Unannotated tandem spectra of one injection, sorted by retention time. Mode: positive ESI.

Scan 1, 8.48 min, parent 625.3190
| m/e | int |
| :--- | :--- |
| 61.0080 | 7 |
| 75.9412 | 6 |
| 102.9683 | 6 |
| 211.0940 | 32 |
| 219.1621 | 6 |
| 227.1270 | 16 |
| 294.8670 | 6 |
| 437.2131 | 100 |
| 603.1254 | 6 |
| 625.3176 | 73 |

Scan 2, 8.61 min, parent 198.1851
| m/e | int |
| :--- | :--- |
| 53.9638 | 4 |
| 58.9454 | 4 |
| 88.0120 | 4 |
| 143.0358 | 4 |
| 152.8412 | 5 |
| 198.1848 | 100 |

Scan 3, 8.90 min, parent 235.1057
| m/e | int |
| :--- | :--- |
| 111.0534 | 18 |
| 151.0389 | 48 |
| 152.0422 | 2 |
| 235.1059 | 100 |

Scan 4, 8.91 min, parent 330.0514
| m/e | int |
| :--- | :--- |
| 289.0228 | 3 |
| 307.0349 | 59 |
| 325.0455 | 100 |
| 330.0507 | 13 |

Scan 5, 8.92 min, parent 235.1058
| m/e | int |
| :--- | :--- |
| 111.0534 | 17 |
| 151.0389 | 44 |
| 235.1059 | 100 |

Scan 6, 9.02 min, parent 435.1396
| m/e | int |
| :--- | :--- |
| 351.0680 | 5 |
| 369.0799 | 6 |
| 387.0898 | 3 |
| 389.1060 | 17 |
| 394.1147 | 11 |
| 407.1178 | 100 |
| 412.1228 | 83 |
| 425.1222 | 4 |
| 430.1339 | 92 |
| 435.1364 | 9 |

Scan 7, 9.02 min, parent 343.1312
| m/e | int |
| :--- | :--- |
| 88.9034 | 1 |
| 101.8783 | 1 |
| 152.0537 | 1 |
| 181.0740 | 1 |
| 190.0071 | 1 |
| 192.9576 | 1 |
| 245.1780 | 1 |
| 247.9343 | 1 |
| 282.2783 | 1 |
| 343.1307 | 100 |

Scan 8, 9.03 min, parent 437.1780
| m/e | int |
| :--- | :--- |
| 218.0614 | 23 |
| 219.0678 | 36 |
| 232.0755 | 38 |
| 233.0824 | 21 |
| 274.1211 | 12 |
| 311.1256 | 25 |
| 396.1142 | 11 |
| 409.1154 | 43 |
| 414.1265 | 27 |
| 432.1346 | 100 |

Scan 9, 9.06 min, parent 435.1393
| m/e | int |
| :--- | :--- |
| 98.9838 | 42 |
| 116.9949 | 4 |
| 208.9540 | 4 |
| 210.9496 | 11 |
| 369.0799 | 12 |
| 389.1059 | 18 |
| 394.1144 | 7 |
| 407.1177 | 100 |
| 412.1227 | 50 |
| 430.1333 | 49 |

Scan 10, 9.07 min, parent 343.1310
| m/e | int |
| :--- | :--- |
| 51.8986 | 2 |
| 72.0029 | 1 |
| 78.0525 | 1 |
| 282.2794 | 3 |
| 328.8504 | 2 |
| 343.1305 | 100 |

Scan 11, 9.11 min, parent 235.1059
| m/e | int |
| :--- | :--- |
| 111.0533 | 16 |
| 151.0387 | 45 |
| 235.1057 | 100 |

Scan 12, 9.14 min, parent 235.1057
| m/e | int |
| :--- | :--- |
| 111.0533 | 16 |
| 151.0388 | 45 |
| 235.1058 | 100 |

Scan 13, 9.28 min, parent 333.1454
| m/e | int |
| :--- | :--- |
| 67.0375 | 34 |
| 76.9233 | 33 |
| 93.8625 | 37 |
| 105.0337 | 100 |
| 106.8544 | 34 |
| 119.0852 | 55 |
| 134.9880 | 36 |
| 225.8509 | 44 |
| 265.1375 | 37 |

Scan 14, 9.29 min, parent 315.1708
| m/e | int |
| :--- | :--- |
| 114.9613 | 4 |
| 153.1025 | 4 |
| 154.1086 | 46 |
| 155.1123 | 4 |
| 170.0858 | 89 |
| 171.0896 | 7 |
| 186.1650 | 4 |
| 315.1711 | 100 |

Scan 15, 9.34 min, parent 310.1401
| m/e | int |
| :--- | :--- |
| 101.9721 | 4 |
| 114.9610 | 6 |
| 153.1020 | 35 |
| 154.1082 | 18 |
| 169.0788 | 55 |
| 170.0853 | 37 |
| 176.2042 | 4 |
| 197.8279 | 4 |
| 289.8839 | 4 |
| 310.1389 | 100 |

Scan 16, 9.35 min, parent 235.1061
| m/e | int |
| :--- | :--- |
| 111.0533 | 16 |
| 151.0388 | 45 |
| 179.1066 | 5 |
| 235.1059 | 100 |

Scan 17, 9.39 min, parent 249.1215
| m/e | int |
| :--- | :--- |
| 111.0533 | 31 |
| 165.0539 | 21 |
| 184.1250 | 3 |
| 186.8683 | 3 |
| 193.1219 | 100 |
| 197.8316 | 4 |
| 249.1214 | 88 |

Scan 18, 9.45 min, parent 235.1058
| m/e | int |
| :--- | :--- |
| 111.0532 | 17 |
| 151.0387 | 45 |
| 235.1056 | 100 |

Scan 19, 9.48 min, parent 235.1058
| m/e | int |
| :--- | :--- |
| 111.0531 | 17 |
| 151.0385 | 47 |
| 235.1054 | 100 |

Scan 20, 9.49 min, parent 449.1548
| m/e | int |
| :--- | :--- |
| 243.0463 | 4 |
| 383.0954 | 9 |
| 385.1131 | 4 |
| 403.1216 | 21 |
| 408.1251 | 12 |
| 421.1329 | 99 |
| 426.1379 | 96 |
| 439.1448 | 4 |
| 444.1490 | 100 |
| 449.1494 | 12 |

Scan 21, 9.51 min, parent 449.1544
| m/e | int |
| :--- | :--- |
| 383.0971 | 11 |
| 403.1221 | 22 |
| 408.1224 | 7 |
| 421.1331 | 100 |
| 426.1382 | 49 |
| 444.1488 | 51 |
| 449.1530 | 7 |

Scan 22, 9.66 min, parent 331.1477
| m/e | int |
| :--- | :--- |
| 114.9608 | 11 |
| 115.9672 | 5 |
| 116.9735 | 3 |
| 154.1084 | 3 |
| 170.0851 | 100 |
| 181.0860 | 8 |
| 202.1415 | 24 |
| 331.1472 | 79 |

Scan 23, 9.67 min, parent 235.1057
| m/e | int |
| :--- | :--- |
| 111.0531 | 16 |
| 151.0384 | 44 |
| 235.1052 | 100 |

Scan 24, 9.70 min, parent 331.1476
| m/e | int |
| :--- | :--- |
| 145.9902 | 13 |
| 148.0241 | 4 |
| 154.1078 | 28 |
| 164.0005 | 45 |
| 170.0851 | 35 |
| 179.0526 | 39 |
| 186.1641 | 35 |
| 202.1413 | 64 |
| 234.1135 | 13 |
| 331.1469 | 100 |

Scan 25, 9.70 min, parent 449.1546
| m/e | int |
| :--- | :--- |
| 105.8685 | 5 |
| 125.8775 | 5 |
| 169.9671 | 5 |
| 239.1253 | 6 |
| 366.2014 | 8 |
| 383.0933 | 11 |
| 403.1219 | 31 |
| 421.1328 | 100 |
| 426.1353 | 6 |

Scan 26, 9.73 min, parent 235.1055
| m/e | int |
| :--- | :--- |
| 111.0531 | 17 |
| 151.0384 | 46 |
| 235.1053 | 100 |

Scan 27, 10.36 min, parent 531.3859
| m/e | int |
| :--- | :--- |
| 531.2512 | 11 |
| 531.3851 | 100 |

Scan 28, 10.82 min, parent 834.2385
| m/e | int |
| :--- | :--- |
| 91.0570 | 31 |
| 167.0552 | 61 |
| 239.0946 | 84 |
| 299.0612 | 100 |
| 300.0622 | 39 |
| 301.0589 | 41 |
| 355.0693 | 78 |
| 356.0698 | 47 |
| 357.0675 | 55 |
| 359.0276 | 43 |

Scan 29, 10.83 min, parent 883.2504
| m/e | int |
| :--- | :--- |
| 58.9770 | 85 |
| 69.0451 | 88 |
| 103.9599 | 91 |
| 141.1686 | 100 |
| 177.1737 | 86 |
| 255.1640 | 82 |
| 293.9941 | 96 |
| 439.1790 | 87 |
| 524.8160 | 89 |

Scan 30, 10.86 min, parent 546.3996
| m/e | int |
| :--- | :--- |
| 63.9958 | 70 |
| 73.0284 | 66 |
| 87.0435 | 67 |
| 89.0594 | 97 |
| 133.0851 | 100 |
| 146.9636 | 64 |
| 253.1743 | 81 |
| 276.2633 | 67 |
| 323.8809 | 84 |
| 451.4210 | 69 |

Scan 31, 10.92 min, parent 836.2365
| m/e | int |
| :--- | :--- |
| 167.0549 | 71 |
| 239.0944 | 86 |
| 241.0912 | 52 |
| 299.0609 | 95 |
| 300.0616 | 50 |
| 301.0586 | 100 |
| 355.0679 | 51 |
| 356.0694 | 53 |
| 357.0670 | 93 |
| 361.0253 | 57 |

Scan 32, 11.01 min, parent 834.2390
| m/e | int |
| :--- | :--- |
| 167.0547 | 65 |
| 225.0415 | 29 |
| 239.0941 | 92 |
| 240.0959 | 35 |
| 299.0605 | 100 |
| 300.0613 | 57 |
| 355.0690 | 93 |
| 356.0692 | 62 |
| 359.0277 | 48 |
| 360.0269 | 37 |

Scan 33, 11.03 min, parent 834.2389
| m/e | int |
| :--- | :--- |
| 167.0552 | 55 |
| 225.0428 | 27 |
| 239.0944 | 79 |
| 240.0947 | 24 |
| 299.0611 | 100 |
| 300.0615 | 49 |
| 355.0688 | 88 |
| 356.0703 | 50 |
| 359.0279 | 51 |
| 360.0289 | 35 |

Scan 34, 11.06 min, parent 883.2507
| m/e | int |
| :--- | :--- |
| 60.0901 | 92 |
| 62.8928 | 95 |
| 96.8864 | 100 |
| 146.0208 | 97 |
| 248.1709 | 93 |
| 286.7012 | 92 |
| 301.3601 | 92 |
| 510.6062 | 98 |
| 528.8297 | 98 |
| 588.7759 | 94 |

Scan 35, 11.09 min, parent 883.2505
| m/e | int |
| :--- | :--- |
| 52.9322 | 81 |
| 72.0225 | 88 |
| 73.0471 | 83 |
| 101.1055 | 92 |
| 145.1326 | 89 |
| 194.8869 | 81 |
| 195.0645 | 100 |
| 370.9596 | 93 |
| 376.4272 | 87 |

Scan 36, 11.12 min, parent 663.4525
| m/e | int |
| :--- | :--- |
| 211.0939 | 6 |
| 228.0205 | 4 |
| 421.2195 | 9 |
| 439.2009 | 23 |
| 475.3372 | 10 |
| 491.3310 | 4 |
| 495.2644 | 100 |
| 518.9689 | 4 |
| 551.3269 | 27 |
| 663.4471 | 65 |

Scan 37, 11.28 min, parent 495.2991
| m/e | int |
| :--- | :--- |
| 89.0602 | 2 |
| 327.0781 | 7 |
| 383.1394 | 32 |
| 415.1677 | 2 |
| 439.2018 | 45 |
| 495.3029 | 100 |

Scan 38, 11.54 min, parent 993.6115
| m/e | int |
| :--- | :--- |
| 201.1117 | 5 |
| 313.2364 | 10 |
| 401.2181 | 5 |
| 481.2760 | 18 |
| 482.2812 | 5 |
| 535.3237 | 19 |
| 536.3285 | 6 |
| 681.3827 | 11 |
| 682.3839 | 5 |
| 993.6098 | 100 |

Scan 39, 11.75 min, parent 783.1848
| m/e | int |
| :--- | :--- |
| 203.0535 | 1 |
| 248.0716 | 1 |
| 317.2789 | 1 |
| 370.7502 | 1 |
| 501.0746 | 1 |
| 615.3929 | 1 |
| 678.8052 | 1 |
| 747.0801 | 1 |
| 769.1372 | 1 |
| 783.1839 | 100 |

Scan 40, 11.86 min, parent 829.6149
| m/e | int |
| :--- | :--- |
| 195.0998 | 4 |
| 221.0793 | 6 |
| 229.1437 | 5 |
| 263.2373 | 7 |
| 320.3359 | 4 |
| 321.2399 | 30 |
| 337.2749 | 11 |
| 531.3636 | 100 |
| 657.5033 | 28 |
| 829.6113 | 76 |

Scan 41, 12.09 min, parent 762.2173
| m/e | int |
| :--- | :--- |
| 91.0569 | 38 |
| 167.0551 | 56 |
| 239.0945 | 36 |
| 241.0920 | 30 |
| 299.0611 | 60 |
| 300.0613 | 46 |
| 301.0586 | 100 |
| 359.0288 | 32 |
| 360.0272 | 32 |
| 361.0255 | 61 |

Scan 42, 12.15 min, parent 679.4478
| m/e | int |
| :--- | :--- |
| 493.2484 | 35 |
| 495.2639 | 13 |
| 549.3109 | 100 |
| 551.3245 | 6 |
| 605.3735 | 48 |
| 661.4371 | 9 |
| 679.4568 | 4 |

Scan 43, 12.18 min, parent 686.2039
| m/e | int |
| :--- | :--- |
| 91.0570 | 43 |
| 167.0551 | 31 |
| 225.0425 | 28 |
| 239.0947 | 44 |
| 299.0611 | 24 |
| 355.0692 | 32 |
| 357.0675 | 25 |
| 359.0279 | 88 |
| 360.0284 | 44 |
| 361.0255 | 100 |

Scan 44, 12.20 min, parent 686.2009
| m/e | int |
| :--- | :--- |
| 91.0570 | 51 |
| 167.0550 | 44 |
| 225.0427 | 30 |
| 239.0945 | 51 |
| 299.0608 | 49 |
| 355.0692 | 59 |
| 357.0674 | 34 |
| 359.0273 | 97 |
| 360.0281 | 55 |
| 361.0252 | 100 |

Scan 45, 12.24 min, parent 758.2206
| m/e | int |
| :--- | :--- |
| 91.0568 | 23 |
| 149.0443 | 11 |
| 167.0549 | 39 |
| 225.0411 | 14 |
| 239.0950 | 34 |
| 281.0495 | 12 |
| 299.0612 | 100 |
| 355.0697 | 22 |
| 359.0280 | 64 |
| 415.0341 | 17 |

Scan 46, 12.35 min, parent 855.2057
| m/e | int |
| :--- | :--- |
| 80.0258 | 7 |
| 81.0178 | 7 |
| 164.0287 | 7 |
| 205.8144 | 11 |
| 287.0862 | 7 |
| 293.7106 | 10 |
| 301.3677 | 7 |
| 511.1815 | 8 |
| 550.7640 | 8 |
| 855.2043 | 100 |

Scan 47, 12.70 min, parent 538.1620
| m/e | int |
| :--- | :--- |
| 91.0570 | 14 |
| 149.0448 | 13 |
| 167.0552 | 52 |
| 169.0514 | 15 |
| 299.0610 | 82 |
| 300.0619 | 43 |
| 301.0588 | 100 |
| 346.9736 | 22 |
| 361.0258 | 18 |
| 417.0338 | 25 |

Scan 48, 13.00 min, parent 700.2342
| m/e | int |
| :--- | :--- |
| 91.0572 | 34 |
| 167.0549 | 17 |
| 216.9221 | 23 |
| 223.0636 | 27 |
| 285.0097 | 27 |
| 299.0611 | 77 |
| 303.0185 | 24 |
| 355.0689 | 100 |
| 359.0275 | 70 |
| 373.0788 | 22 |

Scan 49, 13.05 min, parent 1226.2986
| m/e | int |
| :--- | :--- |
| 75.9531 | 70 |
| 191.9367 | 68 |
| 290.0216 | 62 |
| 362.8687 | 62 |
| 458.3568 | 70 |
| 505.8109 | 60 |
| 584.3223 | 63 |
| 812.4991 | 61 |
| 869.1831 | 100 |
| 951.4766 | 65 |

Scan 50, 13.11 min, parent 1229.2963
| m/e | int |
| :--- | :--- |
| 96.0438 | 7 |
| 217.2453 | 7 |
| 465.7039 | 8 |
| 504.4945 | 6 |
| 594.0187 | 6 |
| 797.5441 | 9 |
| 1012.3681 | 7 |
| 1043.5717 | 6 |
| 1115.1180 | 6 |
| 1229.2950 | 100 |

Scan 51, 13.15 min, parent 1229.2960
| m/e | int |
| :--- | :--- |
| 205.9888 | 6 |
| 332.3173 | 7 |
| 346.8789 | 6 |
| 480.3608 | 6 |
| 487.2109 | 6 |
| 582.7438 | 7 |
| 665.1627 | 7 |
| 727.4474 | 6 |
| 1107.0739 | 7 |
| 1229.2928 | 100 |

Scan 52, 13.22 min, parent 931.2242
| m/e | int |
| :--- | :--- |
| 283.2620 | 2 |
| 287.7516 | 2 |
| 309.2795 | 3 |
| 399.2333 | 2 |
| 565.4592 | 2 |
| 624.2290 | 2 |
| 714.5787 | 2 |
| 839.2487 | 2 |
| 843.3079 | 2 |
| 931.2218 | 100 |

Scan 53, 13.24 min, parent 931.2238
| m/e | int |
| :--- | :--- |
| 58.9916 | 1 |
| 238.0343 | 1 |
| 297.9372 | 1 |
| 339.6573 | 1 |
| 400.2820 | 2 |
| 628.8823 | 2 |
| 723.6874 | 2 |
| 874.5557 | 2 |
| 929.6519 | 4 |
| 931.2211 | 100 |

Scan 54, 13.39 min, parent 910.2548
| m/e | int |
| :--- | :--- |
| 167.0548 | 68 |
| 225.0429 | 48 |
| 239.0946 | 82 |
| 241.0918 | 43 |
| 299.0610 | 59 |
| 301.0583 | 54 |
| 357.0680 | 65 |
| 359.0281 | 65 |
| 360.0272 | 54 |
| 361.0254 | 100 |

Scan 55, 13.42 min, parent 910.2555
| m/e | int |
| :--- | :--- |
| 167.0548 | 58 |
| 225.0427 | 39 |
| 239.0944 | 78 |
| 241.0911 | 46 |
| 299.0611 | 57 |
| 301.0584 | 44 |
| 357.0677 | 54 |
| 359.0281 | 66 |
| 360.0286 | 65 |
| 361.0255 | 100 |

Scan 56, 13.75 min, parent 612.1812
| m/e | int |
| :--- | :--- |
| 91.0569 | 43 |
| 167.0549 | 29 |
| 239.0942 | 55 |
| 241.0911 | 25 |
| 299.0607 | 38 |
| 301.0583 | 32 |
| 355.0686 | 62 |
| 356.0694 | 41 |
| 357.0666 | 100 |
| 375.0774 | 20 |

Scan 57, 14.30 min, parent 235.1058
| m/e | int |
| :--- | :--- |
| 111.0531 | 17 |
| 113.9634 | 2 |
| 131.9738 | 3 |
| 151.0384 | 47 |
| 211.9273 | 1 |
| 235.1052 | 100 |

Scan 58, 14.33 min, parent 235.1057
| m/e | int |
| :--- | :--- |
| 111.0531 | 16 |
| 113.9635 | 1 |
| 131.9733 | 3 |
| 151.0384 | 47 |
| 211.9271 | 2 |
| 229.9270 | 2 |
| 235.1052 | 100 |

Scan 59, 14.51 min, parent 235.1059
| m/e | int |
| :--- | :--- |
| 111.0532 | 17 |
| 131.9740 | 3 |
| 151.0386 | 50 |
| 211.9270 | 2 |
| 235.1056 | 100 |

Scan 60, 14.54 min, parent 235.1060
| m/e | int |
| :--- | :--- |
| 111.0532 | 17 |
| 131.9738 | 2 |
| 151.0386 | 49 |
| 235.1055 | 100 |

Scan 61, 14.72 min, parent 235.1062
| m/e | int |
| :--- | :--- |
| 111.0532 | 16 |
| 131.9732 | 2 |
| 151.0385 | 48 |
| 229.9259 | 1 |
| 235.1054 | 100 |

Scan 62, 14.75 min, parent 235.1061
| m/e | int |
| :--- | :--- |
| 111.0532 | 16 |
| 131.9736 | 2 |
| 151.0386 | 47 |
| 235.1055 | 100 |

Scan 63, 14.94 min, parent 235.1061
| m/e | int |
| :--- | :--- |
| 111.0531 | 17 |
| 151.0385 | 48 |
| 235.1054 | 100 |

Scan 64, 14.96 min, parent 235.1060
| m/e | int |
| :--- | :--- |
| 111.0532 | 16 |
| 131.9738 | 1 |
| 151.0385 | 45 |
| 235.1054 | 100 |

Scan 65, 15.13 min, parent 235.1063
| m/e | int |
| :--- | :--- |
| 111.0532 | 13 |
| 151.0385 | 47 |
| 165.9074 | 1 |
| 211.9261 | 2 |
| 224.0597 | 1 |
| 235.1054 | 100 |

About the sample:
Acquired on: LTQ Orbitrap Elite
Method: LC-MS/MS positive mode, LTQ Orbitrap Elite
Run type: blank
Study: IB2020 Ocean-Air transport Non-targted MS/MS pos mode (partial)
